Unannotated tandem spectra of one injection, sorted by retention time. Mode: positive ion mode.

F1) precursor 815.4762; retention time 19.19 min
109.0984/7  285.2206/23  287.2393/23  288.2653/6  301.2240/7  303.2305/63  304.2338/11  305.2452/13  319.2332/17  321.2393/100  322.2495/20  339.2552/31  340.2587/9  340.3017/9  391.2456/19  409.2823/8  459.2385/8  477.2502/14  495.2502/16  693.4637/10  711.4808/16  711.6216/7  712.4954/11  779.4561/10  797.4763/29  797.5742/14  798.4692/15  801.5366/7

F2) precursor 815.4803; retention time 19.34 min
133.1039/8  213.1149/6  267.2007/12  285.2182/20  287.2345/32  291.2301/7  303.2312/83  304.2344/16  305.2499/13  313.2774/6  319.2362/8  321.2409/100  322.2612/17  337.2167/9  339.2549/32  340.2573/7  355.2186/10  391.2522/13  413.2311/7  477.2502/9  495.2588/12  693.4731/9  779.4588/8  797.4787/36  798.4934/16  799.4570/6  799.5217/12  815.4901/33

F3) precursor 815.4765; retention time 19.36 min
109.1009/7  219.1345/6  285.2152/14  286.2224/8  287.2398/17  288.2353/9  291.2433/10  303.2326/61  304.2298/16  305.2371/8  305.2744/6  321.2397/100  322.2421/27  339.2522/24  373.2324/7  391.2454/11  407.2910/7  409.3150/10  477.2556/13  495.2512/10  495.2883/12  711.5111/6  744.8883/6  779.4878/15  797.4846/53  797.6133/9  798.4855/17  815.4822/28

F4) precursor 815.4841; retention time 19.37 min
109.1021/10  123.1208/7  147.1181/8  269.2413/7  273.2122/7  285.2182/31  287.2361/28  303.2331/61  304.2286/18  305.2239/9  321.2424/100  322.2443/17  339.2512/30  355.2249/11  373.2517/8  391.2419/10  407.2286/6  441.2450/8  477.2423/11  479.2794/9  495.2540/12  495.3052/7  693.4594/11  779.4911/12  780.4370/8  780.4912/12  797.4896/35  798.5010/14

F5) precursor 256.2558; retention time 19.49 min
69.0689/14  71.0869/21  74.0597/50  81.0667/15  85.0604/13  85.0984/19  88.0753/100  102.0920/86  116.1073/25  130.1178/13  158.1449/12

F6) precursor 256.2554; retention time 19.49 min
69.0684/16  71.0877/17  74.0603/17  83.0842/14  86.0649/8  88.0757/100  93.0759/10  100.0736/11  102.0900/42  110.0270/11  116.1047/13  121.1053/8  130.1225/20  144.1380/9  145.0993/10  153.0149/7

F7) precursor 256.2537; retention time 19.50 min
67.0543/10  69.0699/10  71.0486/14  71.0836/27  74.0605/26  81.0761/10  85.1011/14  88.0763/100  97.0678/16  102.0920/56  116.1079/15  158.1522/12

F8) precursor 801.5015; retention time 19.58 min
81.0686/8  91.0601/6  95.0908/5  107.0875/6  149.1284/6  161.1330/6  259.2407/6  267.2078/6  271.0819/6  271.2382/11  272.2535/6  289.2536/20  290.2542/8  305.2463/14  307.2618/100  308.2690/18  309.2623/6  325.2787/20  373.2238/7  391.2442/8  477.3390/6  478.2178/5  495.2612/16  680.4972/6  766.4918/5  783.4875/23  784.5151/8  801.5085/38

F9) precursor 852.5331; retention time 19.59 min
285.2318/6  289.2635/5  303.2324/5  307.2534/7  321.2411/7  389.2486/5  411.2751/100  412.2786/20  425.2500/88  426.2595/35  427.2414/6

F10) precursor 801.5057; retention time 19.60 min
95.0873/3  123.1170/4  133.1188/3  153.1280/4  161.1387/4  163.1467/4  233.1856/4  269.2221/4  271.2395/11  273.2490/4  277.2576/4  287.2364/3  289.2497/34  301.2430/4  307.2597/100  308.2665/16  309.2598/3  325.2733/11  326.2789/5  373.2379/7  495.2503/16  496.2630/4  661.4714/3  765.4819/4  783.5063/11  784.5145/5  785.5066/3  801.5085/38

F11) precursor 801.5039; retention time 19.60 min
109.1016/5  123.1155/4  135.1169/3  147.1165/3  149.1330/4  161.1333/4  163.1511/4  269.2106/4  271.2394/15  272.2401/4  287.2432/6  288.2352/3  289.2531/24  290.2566/4  305.2450/5  307.2616/100  308.2613/20  325.2731/11  355.2243/5  373.2294/6  391.2512/5  392.2686/4  477.2420/3  495.2592/12  496.2513/5  783.5015/11  784.4956/6  801.5103/38

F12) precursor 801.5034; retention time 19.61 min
95.0814/4  107.0826/4  109.0997/4  123.1169/5  133.0989/3  135.1162/5  147.1192/5  149.1325/5  153.1324/4  163.1472/3  259.2450/4  271.2398/17  287.2383/4  289.2510/33  290.2478/5  291.2678/3  307.2621/100  308.2660/16  309.2682/3  325.2723/12  373.2319/5  477.2571/5  495.2566/10  496.2587/5  679.4684/5  783.4921/8  784.5005/7  801.5085/38

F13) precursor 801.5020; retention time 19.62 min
81.0701/3  135.1218/3  149.1380/4  175.1463/3  177.1702/4  189.1638/4  271.2412/12  289.2557/25  290.2577/7  305.2435/4  307.2626/100  308.2646/16  309.2621/3  325.2683/10  326.2686/4  337.2160/3  355.2297/4  373.2426/3  373.3159/4  391.2437/7  391.2878/3  495.2546/14  496.2576/4  679.4818/5  697.4926/4  765.5219/5  783.5006/8  784.5077/6

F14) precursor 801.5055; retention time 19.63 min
95.0852/7  109.1010/6  121.1030/4  123.1152/5  133.0977/5  149.1360/4  161.1303/6  175.1449/5  177.1601/5  259.2369/4  271.2405/12  277.2650/4  287.2337/5  289.2494/35  290.2571/8  305.2437/7  307.2622/100  308.2633/20  325.2796/12  374.2505/5  477.2390/7  495.2639/15  496.2630/5  661.4701/4  679.5038/4  783.5015/9  784.4796/7  784.5397/5

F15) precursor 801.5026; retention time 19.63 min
95.0851/6  123.1151/5  149.1337/7  151.1435/4  163.1464/4  175.1489/8  190.2414/4  269.2246/4  271.2364/7  287.2402/5  289.2512/31  290.2575/5  306.2480/4  307.2657/100  308.2641/23  325.2766/17  326.2769/6  373.2351/6  391.2448/5  459.2352/5  495.2586/12  495.3785/4  661.4885/6  679.4894/5  765.4663/5  766.4708/4  783.4990/13  801.5114/38

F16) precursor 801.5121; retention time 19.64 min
95.0850/6  121.0993/5  123.1147/4  147.1175/5  153.1258/6  161.1315/5  163.1470/8  189.1590/4  259.2431/6  271.2406/17  277.2581/5  287.2337/6  288.2549/4  289.2527/22  290.2639/5  307.2628/100  308.2630/29  325.2699/15  355.2211/5  391.2424/7  495.2561/14  495.3355/8  496.2624/5  662.4485/5  765.5039/4  783.4861/11  784.5009/7  801.5104/37

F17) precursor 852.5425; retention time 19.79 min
127.1212/7  245.1839/3  289.2495/5  303.2272/3  321.2426/7  342.2613/3  393.2878/3  407.2432/5  411.2739/100  412.2725/34  413.3127/8  424.9496/3  425.2542/98  426.2522/18  426.4270/4  427.2571/11  711.4536/3

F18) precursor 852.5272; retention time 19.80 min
135.1190/3  159.1118/3  285.1285/4  303.2344/9  307.2649/6  321.2420/17  411.2722/97  411.4160/4  412.2738/40  413.2658/4  424.3898/3  425.2529/100  426.2528/31  453.2979/4  509.3107/3  652.2797/5  834.5173/4  852.5181/5

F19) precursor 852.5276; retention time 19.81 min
95.0792/5  107.0796/4  127.1044/3  263.2220/4  303.2290/7  321.2407/9  322.2373/3  407.2419/15  409.3206/4  411.2700/100  412.2784/24  413.2865/8  425.2517/73  426.2582/22  426.8358/3

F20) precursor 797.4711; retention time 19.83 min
147.1404/7  232.8400/5  257.2465/6  267.2112/6  268.2092/8  285.2178/15  286.2262/5  287.2306/10  303.2312/100  304.2304/37  305.2504/11  323.2422/5  373.2317/7  495.2456/8

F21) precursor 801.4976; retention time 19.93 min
95.0863/5  119.0833/7  123.1150/8  163.1427/5  189.1629/6  215.1792/6  271.2341/13  272.2414/8  287.2316/7  289.2541/33  290.2519/5  291.2257/8  304.2200/5  305.2483/6  307.2625/100  308.2598/20  308.3077/10  325.2779/11  326.2651/6  373.3167/5  459.2238/5  495.2555/16  496.2609/6  679.5092/8  697.4977/10  783.4953/11  784.5020/7  799.4850/5

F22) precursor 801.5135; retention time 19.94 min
95.0879/6  109.1048/6  137.1364/5  149.1310/11  161.1327/6  163.1477/9  175.1496/6  269.2201/6  271.2389/11  287.2361/15  289.2492/41  290.2508/12  290.2921/6  307.2602/100  308.2666/28  325.2751/17  326.2748/10  373.2290/7  391.2461/11  477.2678/9  495.2617/21  679.4859/11  680.4984/6  697.5108/11  783.4948/7  783.5576/13  784.4965/8  801.5155/34

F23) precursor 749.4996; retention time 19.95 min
97.1008/7  289.2612/5  291.2387/5  303.2211/12  325.2719/100  326.2801/28  409.2613/5  411.2641/5  425.2460/11  714.5208/6

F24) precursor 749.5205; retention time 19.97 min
101.0709/5  209.2001/6  271.2311/7  287.2441/6  303.2289/6  307.2572/11  309.2660/6  319.2410/6  325.2730/100  326.2754/35  339.2520/9  389.2368/5  411.2720/17  425.2453/11  510.9825/5

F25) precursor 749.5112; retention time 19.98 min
127.1214/5  163.1514/7  303.2283/8  307.2592/11  321.2495/11  325.2727/100  326.2723/27  339.2549/13  340.2867/6  363.2021/6  393.2632/6  411.2740/20  412.2729/9  412.3707/6  413.2693/5  425.2581/20  426.2605/10  427.3281/5

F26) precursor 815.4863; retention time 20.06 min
113.0964/5  161.1255/8  201.1631/7  271.2292/17  271.2616/13  273.2174/22  285.2209/7  287.2422/14  289.2507/6  301.2084/18  301.2522/10  303.2478/11  307.2805/8  319.2263/100  320.2308/16  321.2243/9  375.2523/8  391.2581/9  393.2705/7  407.2680/7  425.2727/7  477.2521/12  648.5655/8  693.4766/8  711.5092/6  713.5237/8  769.5082/8  801.5213/10

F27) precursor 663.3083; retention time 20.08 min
221.1812/6  319.2324/5  320.2147/6  357.0950/100  358.0993/27  661.2783/11  663.3058/34

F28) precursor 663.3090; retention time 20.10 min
121.1038/5  221.1810/5  289.2185/5  305.2592/7  319.2259/7  320.2256/5  325.3584/7  357.0977/100  357.1914/7  358.1001/11  359.1028/5  661.2961/17  661.4090/6  663.3127/68

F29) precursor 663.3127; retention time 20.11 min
221.1860/5  271.2408/7  301.2158/8  303.2362/5  319.2267/9  357.0979/100  358.0930/20  661.2895/9  663.3085/61

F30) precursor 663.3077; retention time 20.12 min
270.2427/5  275.1409/5  319.2328/8  357.0969/100  358.1052/17  359.1068/5  661.3011/17  663.3101/61

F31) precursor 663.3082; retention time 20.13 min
203.1752/6  319.2281/11  337.2611/5  357.0945/100  358.0996/27  360.0807/6  393.2284/6  562.7434/5  661.2939/20  663.3102/55

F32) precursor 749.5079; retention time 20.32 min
127.1111/10  145.0896/5  207.1401/4  271.2389/9  303.2269/4  305.3137/4  307.2693/14  321.2453/10  325.2703/100  326.2739/22  339.2534/32  396.2618/4  407.3044/5  411.2729/48  412.2707/24  425.2498/11  426.2468/7

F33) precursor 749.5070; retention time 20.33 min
109.1094/4  121.0595/3  123.1186/4  127.1125/7  193.1220/3  195.1282/4  271.2834/3  285.2244/4  287.2249/3  289.3024/4  290.2565/3  291.2322/4  303.2379/4  305.2482/3  307.2586/8  308.2650/4  321.2349/14  325.2763/100  326.2748/24  339.2551/21  340.2549/5  411.2764/47  412.2783/16  425.2534/17  426.2498/5  731.6335/3

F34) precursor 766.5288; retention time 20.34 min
127.1084/4  287.2135/4  307.2478/5  320.2282/4  321.2380/16  325.2731/100  326.2762/23  336.2347/4  339.2534/34  340.2594/9  407.2385/5  411.2757/57  412.2762/20  425.2567/9  426.2627/6  426.3181/4

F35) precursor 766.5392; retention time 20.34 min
289.2473/5  304.2176/6  307.2593/6  321.2427/8  325.2784/100  326.2744/16  339.2513/39  340.2458/5  355.2561/5  411.2744/81  412.2794/21  425.2560/17  499.3985/5  749.1897/6

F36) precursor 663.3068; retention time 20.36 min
123.0387/6  271.2505/7  301.2246/6  319.2246/15  325.2722/14  326.3324/5  357.0942/95  358.0979/31  359.1040/8  663.3101/100

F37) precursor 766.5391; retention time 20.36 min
127.1146/5  289.2523/12  307.2631/12  321.2393/13  325.2708/100  326.2768/14  339.2486/44  340.2527/17  347.2534/6  411.2735/70  412.2824/17  413.2796/7  425.2661/15

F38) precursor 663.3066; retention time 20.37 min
193.1229/5  277.0785/4  301.2228/4  303.2293/5  319.2322/9  320.2182/6  321.2259/4  323.2200/4  325.2729/21  326.2716/5  357.0981/100  358.0990/16  663.3138/98

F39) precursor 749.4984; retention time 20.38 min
189.1830/6  303.2453/7  305.2294/6  307.2615/7  308.2663/8  321.2348/7  325.2754/100  326.2791/17  327.2726/8  339.2505/24  340.2611/10  411.2727/59  412.2816/13  425.2539/11  426.2393/10  486.4821/6  494.5501/6  575.5499/5  733.5154/7

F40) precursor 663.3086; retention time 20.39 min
163.1593/4  245.1915/4  301.2227/5  301.2766/4  319.2297/14  325.2715/23  326.2950/5  344.0938/4  357.0951/100  358.0968/21  663.3126/81

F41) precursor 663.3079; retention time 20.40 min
85.0669/3  105.0674/3  121.0984/3  226.2332/3  289.2507/5  301.2222/7  319.2253/12  321.2699/3  325.2755/17  326.2687/4  357.0976/100  358.0966/16  358.1398/15  359.0950/9  663.3110/85

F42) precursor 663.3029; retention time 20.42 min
123.1126/2  301.2146/6  319.2222/11  319.2804/4  320.2667/4  322.2842/3  325.2781/14  326.2869/3  326.3709/2  354.3630/2  357.0956/100  358.1049/29  359.1098/3

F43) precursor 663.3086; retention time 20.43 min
313.1952/2  319.2271/12  320.2264/3  321.2483/2  325.2753/10  326.2664/3  345.0935/2  357.0970/100  358.0973/16  359.1081/4  623.1635/2  661.3359/2  663.3119/89

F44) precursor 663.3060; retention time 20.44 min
147.1156/2  173.1248/2  215.1806/2  223.1411/2  231.0755/2  301.2122/6  307.2651/2  319.2244/12  325.2646/13  326.2768/2  357.0961/100  358.0976/18  359.0982/3  375.2739/2  663.3123/96

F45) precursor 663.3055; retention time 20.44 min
301.2207/4  302.2265/3  307.2745/3  319.2271/13  320.2260/4  325.2774/6  326.2744/2  339.2366/3  357.0959/100  358.0981/22  359.0962/4  407.2417/2  550.1525/2  661.3004/3

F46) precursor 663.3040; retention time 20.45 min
175.1473/2  203.1801/3  301.2097/3  319.2264/11  320.3258/2  325.2737/8  339.2411/3  339.3290/2  357.0974/100  358.0977/17  358.2397/3  359.1134/3  401.8463/3  590.7430/3  663.3123/88

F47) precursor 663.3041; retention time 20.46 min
113.9337/3  123.1158/3  203.1761/3  301.2110/6  319.2239/9  320.2207/3  320.2658/2  321.2328/3  325.2715/6  326.2682/2  357.0974/100  358.0984/19  407.2338/5  617.4424/3  661.2980/3  663.3120/86

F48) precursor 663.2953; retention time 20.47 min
148.1289/3  203.1813/3  274.2344/3  301.2131/7  307.2243/4  319.2319/13  320.2215/4  325.2883/5  357.0955/100  358.0964/22  644.8671/4  661.2961/3

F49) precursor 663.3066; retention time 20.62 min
97.0998/5  99.0793/5  241.2352/6  283.2147/7  299.2962/7  319.2258/11  319.2692/8  320.2296/7  323.2545/5  339.3070/6  357.0970/100  358.1060/12  598.1226/6  661.2866/5  663.3138/62

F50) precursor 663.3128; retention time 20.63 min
121.1013/4  301.2116/4  319.2287/8  325.2656/6  329.2037/4  344.1611/3  357.0936/100  358.1023/24  359.1013/5  409.2613/4  663.3176/67

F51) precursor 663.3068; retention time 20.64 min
282.1561/3  301.2109/5  319.2314/15  319.2935/4  321.2319/4  326.2758/4  329.7901/3  357.0952/100  358.0986/25  359.1130/4  409.2518/4  661.2994/3  663.3129/70

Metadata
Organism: Eremophila ramiflora
MS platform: micrOTOF-Q II
Phylogenetic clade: h11
Setting: eremean
Material: leaf extract
Data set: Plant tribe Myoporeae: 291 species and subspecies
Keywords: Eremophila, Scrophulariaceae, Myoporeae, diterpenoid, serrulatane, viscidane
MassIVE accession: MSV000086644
